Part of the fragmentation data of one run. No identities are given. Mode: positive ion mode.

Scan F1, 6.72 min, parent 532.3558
80.918;31
123.091;33
128.925;30
172.960;32
176.044;24
176.993;36
184.870;84
186.973;45
230.922;39
266.882;30
282.270;42
361.182;35
363.162;34
458.395;74
459.392;41
495.296;253
495.373;27
529.383;31
532.357;1000

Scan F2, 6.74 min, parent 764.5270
744.844;449
745.178;586
745.513;263
745.849;159
746.179;65
750.501;28
750.753;37
751.006;38
761.508;101
761.760;162
762.011;137
762.263;99
762.510;72
764.527;1000

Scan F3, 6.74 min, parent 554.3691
104.965;33
128.927;20
172.960;67
175.012;24
176.047;19
184.869;52
186.974;21
214.954;33
228.968;28
254.966;39
266.881;23
334.867;16
413.256;29
415.276;17
510.340;38
550.629;28
551.291;22
551.356;17
551.494;24
551.629;119
552.650;28
554.369;1000

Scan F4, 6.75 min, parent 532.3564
90.946;24
123.091;40
172.958;28
176.046;29
184.868;55
186.976;30
214.955;28
228.967;22
240.958;20
244.938;23
363.159;30
377.204;23
458.395;88
459.399;28
495.293;188
532.354;1000

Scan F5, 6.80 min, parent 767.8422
744.845;458
745.178;505
745.513;383
745.846;169
746.180;66
764.192;585
764.527;1000
764.862;820
765.195;412
765.266;61
765.527;204
765.864;67

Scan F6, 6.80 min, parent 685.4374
175.012;11
184.870;17
188.943;11
214.953;10
301.199;11
421.130;13
519.262;21
681.799;21
682.135;19
682.480;12
683.469;12
685.437;1000

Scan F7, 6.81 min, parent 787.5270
744.846;505
745.179;556
745.515;340
745.846;147
750.508;86
750.755;187
751.001;100
763.519;194
763.854;149
764.190;995
764.525;1000
764.862;699
765.197;402
765.532;232
776.266;88
783.531;65
783.873;328
784.024;60
784.210;347
784.542;152
785.503;71
787.528;549

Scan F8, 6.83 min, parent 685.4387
80.916;9
128.927;9
172.959;15
184.867;20
228.967;19
266.875;15
421.128;12
519.260;18
520.261;16
681.473;19
681.806;31
682.136;14
685.438;1000

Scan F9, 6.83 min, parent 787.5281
744.844;520
745.180;541
745.510;285
745.850;143
746.180;77
750.752;65
751.000;130
751.252;59
763.516;124
763.855;237
764.191;923
764.526;1000
764.858;668
765.190;323
765.533;134
783.539;114
783.873;381
784.208;345
784.276;53
784.543;186
784.878;110
787.530;434

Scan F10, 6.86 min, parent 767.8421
744.844;377
745.179;433
745.513;289
745.848;164
746.181;60
751.004;44
764.191;633
764.526;1000
764.860;846
765.195;354
765.263;59
765.526;171
765.766;40
765.862;61

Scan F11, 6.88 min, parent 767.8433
744.845;311
745.179;387
745.513;256
745.848;145
746.184;56
750.757;47
764.192;578
764.527;1000
764.861;807
765.198;363
765.263;59
765.526;205
765.861;47

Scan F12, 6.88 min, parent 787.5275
744.845;384
745.179;414
745.513;194
745.846;111
746.181;42
750.758;84
751.003;94
751.250;57
763.518;119
763.856;183
764.194;843
764.527;1000
764.862;627
765.195;302
765.533;152
783.539;154
783.875;368
784.210;288
784.539;195
784.876;76
785.527;43
787.531;369

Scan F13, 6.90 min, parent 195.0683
83.030;46
110.044;200
123.017;187
138.042;1000
195.068;309

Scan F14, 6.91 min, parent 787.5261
744.844;238
745.179;322
745.515;215
745.850;110
746.186;45
750.504;45
750.755;67
751.004;69
763.519;117
763.855;126
764.191;741
764.526;1000
764.861;497
765.193;289
765.530;96
765.862;54
783.538;98
783.874;380
784.211;313
784.544;231
784.876;75
787.532;313

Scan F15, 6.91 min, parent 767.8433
744.845;295
745.180;348
745.513;234
745.851;121
746.180;41
750.756;46
751.003;41
764.191;590
764.527;1000
764.861;798
765.016;47
765.195;355
765.260;54
765.525;189

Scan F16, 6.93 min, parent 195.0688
83.029;81
110.044;204
123.017;138
138.041;1000
154.052;44
195.068;171

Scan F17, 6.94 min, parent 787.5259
744.844;312
745.177;397
745.514;240
745.843;146
750.503;54
750.756;63
751.005;64
751.258;70
751.498;54
763.518;203
763.855;149
764.191;942
764.524;1000
764.863;708
765.195;308
765.530;153
783.538;135
783.873;525
784.208;461
784.540;225
784.877;84
787.528;435

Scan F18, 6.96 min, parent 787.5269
744.843;223
745.179;294
745.511;165
745.846;68
750.755;73
751.005;82
763.521;89
763.855;118
764.191;766
764.527;1000
764.861;547
765.195;283
765.533;137
776.020;41
776.270;67
783.539;112
783.875;456
784.210;413
784.542;220
784.882;84
785.215;48
787.529;293

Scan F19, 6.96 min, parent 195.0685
83.029;119
109.015;77
110.044;281
111.027;43
123.017;215
138.041;1000
139.045;52
195.068;283

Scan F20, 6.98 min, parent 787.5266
744.844;248
745.180;386
745.514;183
745.850;102
750.753;92
751.006;92
751.256;67
763.522;193
763.859;153
764.192;938
764.526;1000
764.862;808
765.196;387
765.527;218
765.862;60
776.273;65
783.538;193
783.875;627
784.209;559
784.543;276
784.871;85
787.530;285

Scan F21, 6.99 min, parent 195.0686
83.029;91
109.013;61
110.043;238
123.017;122
138.042;1000
139.044;54
195.069;287

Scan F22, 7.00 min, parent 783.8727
739.496;54
739.746;90
739.996;53
744.840;91
745.173;81
745.517;59
750.756;89
751.256;48
763.517;105
763.856;128
764.192;838
764.526;1000
764.862;597
765.010;49
765.197;304
765.266;67
765.524;189
765.761;58
780.206;48
780.532;65
781.501;55
783.874;663

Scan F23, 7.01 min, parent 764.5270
117.065;8
725.240;8
744.843;190
745.178;186
745.513;110
745.846;69
746.177;27
746.512;13
750.498;15
750.751;23
751.003;22
751.500;13
761.510;27
761.759;46
762.015;46
762.261;31
762.515;26
762.763;11
764.527;1000

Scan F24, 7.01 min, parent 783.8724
739.493;51
739.751;44
740.489;43
744.844;64
745.176;52
750.504;50
750.758;72
751.002;69
751.258;46
751.502;41
763.520;116
763.853;146
764.192;1000
764.525;998
764.861;580
765.195;255
765.262;63
765.528;178
765.767;87
780.211;73
781.498;57
783.874;701

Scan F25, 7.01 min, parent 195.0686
69.009;49
83.029;53
109.012;52
110.044;311
138.042;1000
139.043;69
195.069;294

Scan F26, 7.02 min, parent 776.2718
739.496;134
739.746;205
739.992;119
744.847;233
745.182;606
745.512;441
745.844;352
746.184;153
754.170;135
754.514;151
754.845;176
755.185;96
761.762;168
762.008;104
762.260;137
773.018;180
773.267;120
773.522;318
773.855;300
774.194;229
774.526;211
776.274;1000

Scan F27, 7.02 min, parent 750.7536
184.871;62
230.922;49
519.258;85
685.437;252
686.452;62
700.149;56
700.817;48
709.741;53
713.971;103
714.229;86
714.479;81
714.715;55
725.838;61
726.165;56
726.674;48
739.743;70
747.487;52
747.998;90
748.846;58
749.029;58
749.187;102
750.754;1000

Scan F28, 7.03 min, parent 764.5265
409.258;10
438.280;14
467.302;9
496.328;12
505.332;8
744.844;181
745.178;183
745.513;96
745.848;47
746.181;22
746.508;9
750.507;16
750.756;26
751.001;31
761.507;29
761.758;40
762.010;41
762.259;37
762.510;20
762.767;12
762.998;11
764.526;1000

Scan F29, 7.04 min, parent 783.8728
739.495;102
739.751;66
739.994;42
744.834;54
745.511;54
750.507;59
750.752;52
751.011;65
763.520;101
763.853;118
764.193;965
764.526;1000
764.861;568
765.011;45
765.195;322
765.266;62
765.525;190
765.764;89
780.200;61
780.524;53
781.503;40
783.874;883

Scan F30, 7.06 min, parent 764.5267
409.260;10
467.304;8
612.415;9
685.432;9
744.846;143
745.179;166
745.515;89
745.851;44
746.182;17
746.524;10
750.502;16
750.753;28
751.001;14
751.256;13
761.504;23
761.760;37
762.014;33
762.255;18
762.507;15
762.758;13
762.998;10
764.526;1000

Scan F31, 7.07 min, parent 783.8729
739.497;82
739.747;47
739.996;44
745.173;47
745.516;49
750.755;59
751.001;64
763.517;84
763.849;113
764.190;940
764.526;1000
764.861;677
765.012;64
765.194;374
765.258;80
765.524;226
765.763;45
766.023;46
780.200;80
780.531;53
781.501;50
783.875;954

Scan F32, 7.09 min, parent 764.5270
117.064;8
409.262;10
438.281;9
467.305;11
744.849;89
745.180;126
745.512;79
745.848;36
746.183;10
746.513;10
750.507;18
750.753;26
751.007;24
751.255;11
751.506;9
761.512;13
761.759;28
762.010;28
762.254;18
762.516;12
762.760;10
764.527;1000

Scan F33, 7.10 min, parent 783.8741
739.497;71
739.750;66
740.001;54
740.252;68
750.756;45
751.001;43
763.522;79
763.854;139
764.191;963
764.526;1000
764.861;643
765.012;65
765.197;291
765.259;88
765.524;197
765.772;53
765.865;44
779.871;40
780.209;58
780.527;41
781.503;57
783.874;989

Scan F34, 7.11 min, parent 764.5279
117.064;8
389.242;8
409.259;8
438.782;7
447.292;10
744.846;84
745.180;99
745.512;58
745.848;27
746.180;8
750.504;12
750.755;20
751.003;17
751.255;13
751.508;7
761.506;14
761.760;18
762.010;19
762.262;19
762.515;15
762.759;11
764.527;1000

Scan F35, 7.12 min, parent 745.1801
194.984;18
438.277;10
467.310;11
496.323;10
681.468;8
700.812;11
709.732;10
714.486;9
720.162;9
724.999;10
725.487;12
725.743;9
728.481;9
728.994;19
729.235;14
729.485;18
729.741;8
742.691;8
743.001;10
743.243;12
743.492;25
745.178;1000

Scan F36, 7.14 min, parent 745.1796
117.064;14
175.114;10
194.984;14
371.230;10
389.244;11
438.281;16
467.302;10
496.324;12
505.331;10
700.144;12
700.486;13
725.232;12
725.491;15
728.490;13
728.733;25
728.993;14
729.236;24
729.486;11
743.003;10
743.248;22
743.500;26
745.179;1000

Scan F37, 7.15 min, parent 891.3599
415.139;46
416.139;13
499.197;14
764.194;18
764.525;21
764.860;13
765.194;12
783.874;11
812.792;9
846.914;13
847.231;9
847.582;12
849.318;23
849.569;14
849.814;9
850.065;12
852.561;10
866.264;10
866.594;10
875.107;8
889.593;12
891.359;1000

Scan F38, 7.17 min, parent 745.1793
194.986;26
214.953;11
268.985;9
389.247;10
447.290;9
583.399;9
700.477;22
713.975;10
719.486;11
720.152;11
724.998;10
725.246;12
725.487;16
728.740;19
728.985;18
729.235;17
729.487;14
742.490;16
743.005;14
743.256;15
743.501;24
745.179;1000

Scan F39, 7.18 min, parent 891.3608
415.137;34
416.135;12
744.842;12
764.525;34
764.860;29
776.518;14
784.202;12
838.323;12
846.910;15
847.237;22
847.586;17
849.321;14
849.572;24
850.079;13
861.919;14
866.258;14
866.588;19
866.932;32
874.582;17
875.088;16
889.851;21
891.359;1000

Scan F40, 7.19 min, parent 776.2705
729.245;53
739.498;59
739.742;168
739.993;93
740.242;75
744.841;67
745.180;145
745.513;109
745.845;103
754.176;73
754.258;48
754.510;109
754.844;61
762.005;44
765.019;62
772.769;63
773.260;84
773.525;449
773.861;366
774.192;325
774.526;193
776.271;1000

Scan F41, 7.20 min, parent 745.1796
186.104;13
194.985;33
447.282;13
685.436;15
700.146;15
700.479;17
702.975;17
703.475;27
709.725;14
713.975;22
714.229;17
719.829;17
724.498;19
728.495;13
728.744;24
728.991;46
729.235;25
742.487;18
743.003;14
743.250;15
743.496;48
745.180;1000

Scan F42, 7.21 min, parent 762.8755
175.111;227
389.245;190
409.258;199
438.284;216
447.288;199
467.312;310
467.807;197
496.331;218
700.482;197
728.492;198
737.498;226
739.500;257
739.998;369
743.489;209
743.744;202
744.844;1000
745.179;972
745.514;705
745.856;258
750.752;250
751.001;246
759.514;234

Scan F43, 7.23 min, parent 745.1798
157.083;22
194.984;44
214.951;22
438.277;23
700.156;24
700.480;45
703.473;24
719.490;22
719.826;28
725.237;22
725.493;23
725.834;22
728.484;28
728.739;53
728.987;59
729.239;38
729.487;30
742.690;38
742.995;40
743.258;54
743.498;47
745.179;1000

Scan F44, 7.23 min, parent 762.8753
409.259;354
438.282;478
447.282;252
467.306;409
467.807;269
496.327;381
496.833;238
505.331;257
554.366;312
583.391;324
685.442;277
739.496;455
739.751;432
740.246;293
744.842;989
745.184;1000
745.513;804
750.498;229
750.752;266
751.263;279
759.182;294
759.512;348

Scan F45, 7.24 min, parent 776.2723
728.744;64
728.988;52
729.237;66
739.490;123
739.746;184
740.002;168
740.247;81
740.495;49
745.183;141
745.511;109
745.851;73
754.172;61
754.516;107
765.009;79
773.011;63
773.186;64
773.265;76
773.520;518
773.860;527
774.192;382
774.527;212
776.272;1000

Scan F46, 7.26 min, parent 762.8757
117.065;301
186.103;256
389.243;259
409.259;320
438.283;329
438.782;252
447.289;265
467.302;339
496.326;342
496.830;241
525.346;324
554.375;301
728.988;245
739.500;354
739.748;321
739.992;253
744.847;1000
745.181;745
745.513;542
746.511;354
751.001;243
759.513;246

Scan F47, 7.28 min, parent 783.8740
739.747;44
739.998;39
763.850;34
764.193;767
764.526;810
764.862;502
765.017;36
765.196;251
765.264;80
765.525;162
765.766;44
765.860;34
780.278;34
780.529;35
781.192;44
782.194;52
783.875;1000

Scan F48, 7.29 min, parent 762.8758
117.064;588
313.187;382
389.239;314
409.258;362
438.281;576
438.777;318
447.285;626
467.305;681
525.352;372
554.368;397
583.391;370
728.495;340
737.502;508
739.496;362
739.748;418
743.498;344
743.749;347
744.850;1000
745.180;881
745.513;765
759.519;668
759.855;369

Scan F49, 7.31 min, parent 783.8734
739.742;39
764.191;701
764.526;751
764.860;423
765.017;43
765.195;239
765.262;65
765.522;145
765.763;43
765.864;31
780.199;39
783.874;1000

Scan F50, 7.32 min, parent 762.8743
389.246;421
409.258;518
438.281;1000
447.291;444
467.302;588
496.325;471
496.826;413
505.329;427
525.347;559
554.370;407
728.745;411
739.496;534
739.748;431
740.000;450
743.501;447
743.995;459
744.851;583
745.180;787
745.520;671
750.752;423
751.000;409
759.508;537

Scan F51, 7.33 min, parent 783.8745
739.746;31
764.192;665
764.526;724
764.859;445
765.013;43
765.195;263
765.258;65
765.524;143
765.763;38
765.865;34
766.012;30
780.275;30
783.873;1000

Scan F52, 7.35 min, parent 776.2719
117.065;66
172.957;75
728.495;64
728.737;69
728.994;67
729.241;76
739.508;117
739.744;170
739.996;176
745.514;89
754.509;130
758.515;83
765.265;212
765.511;73
772.511;70
772.766;74
773.258;74
773.521;795
773.857;776
774.191;841
774.525;440
776.271;1000

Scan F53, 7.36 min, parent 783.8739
739.997;33
764.192;655
764.526;724
764.862;462
765.020;47
765.196;227
765.261;60
765.524;138
765.760;46
765.866;36
780.277;41
780.527;37
783.874;1000

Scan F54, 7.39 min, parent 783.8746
764.192;618
764.527;692
764.862;409
765.013;42
765.195;224
765.264;63
765.525;149
765.766;47
765.863;34
766.016;29
780.276;36
783.874;1000

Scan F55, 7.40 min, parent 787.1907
764.193;622
764.527;658
764.862;492
765.198;230
765.529;117
783.206;44
783.540;749
783.875;1000
784.209;796
784.542;404
784.877;152
785.209;67

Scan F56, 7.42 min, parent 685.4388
104.963;6
175.014;6
186.976;8
214.950;10
228.967;8
519.260;13
667.194;7
683.422;7
685.438;1000

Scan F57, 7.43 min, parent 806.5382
764.191;404
764.527;521
764.863;356
765.015;88
765.200;169
765.265;184
765.520;173
782.864;183
783.203;237
783.539;811
783.874;1000
784.208;623
784.545;371
784.877;125
790.530;91
790.789;103
791.035;117
802.550;98
802.882;279
803.224;343
803.552;254
803.889;106

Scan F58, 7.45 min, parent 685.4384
90.948;7
104.964;14
172.958;7
176.047;9
186.975;9
196.974;5
214.950;10
228.967;10
254.972;6
519.262;20
520.263;6
682.432;6
685.437;1000

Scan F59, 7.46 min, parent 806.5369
764.192;392
764.527;474
764.861;365
765.009;84
765.197;120
765.260;108
765.516;186
765.766;100
782.869;147
783.201;215
783.540;870
783.874;1000
784.208;636
784.543;362
784.876;126
790.780;113
791.033;97
802.549;92
802.887;354
803.221;461
803.554;263
803.892;136

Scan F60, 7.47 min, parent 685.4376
104.963;8
162.974;6
172.956;11
176.993;5
184.868;10
214.951;8
228.965;6
254.969;10
272.011;6
349.180;6
519.257;27
520.276;8
682.130;7
683.431;5
685.437;1000

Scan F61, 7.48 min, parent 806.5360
764.191;376
764.527;382
764.860;251
765.012;88
765.193;140
765.262;124
765.516;139
782.869;146
783.202;184
783.540;854
783.874;1000
784.208;587
784.546;348
784.877;123
790.535;67
790.785;91
791.028;77
802.547;79
802.886;288
803.221;398
803.552;311
803.888;99

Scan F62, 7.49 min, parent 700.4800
157.098;19
172.960;34
177.102;21
214.953;28
215.145;23
226.936;24
228.966;41
240.951;43
254.970;64
429.277;18
519.261;21
662.938;19
681.466;28
684.958;36
685.208;45
685.453;25
688.957;19
696.733;21
697.135;22
698.497;85
698.977;34
700.480;1000

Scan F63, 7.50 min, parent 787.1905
764.193;388
764.526;467
764.862;313
765.195;181
765.529;76
783.202;42
783.539;735
783.874;1000
784.209;727
784.543;379
784.878;154
785.212;59

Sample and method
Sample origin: Paenibacillus
Mass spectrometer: impact HD
Material: bacterial culture extract
Medium: Nutrient Broth
Treatment: coffee extract
Time: 48 h
Project: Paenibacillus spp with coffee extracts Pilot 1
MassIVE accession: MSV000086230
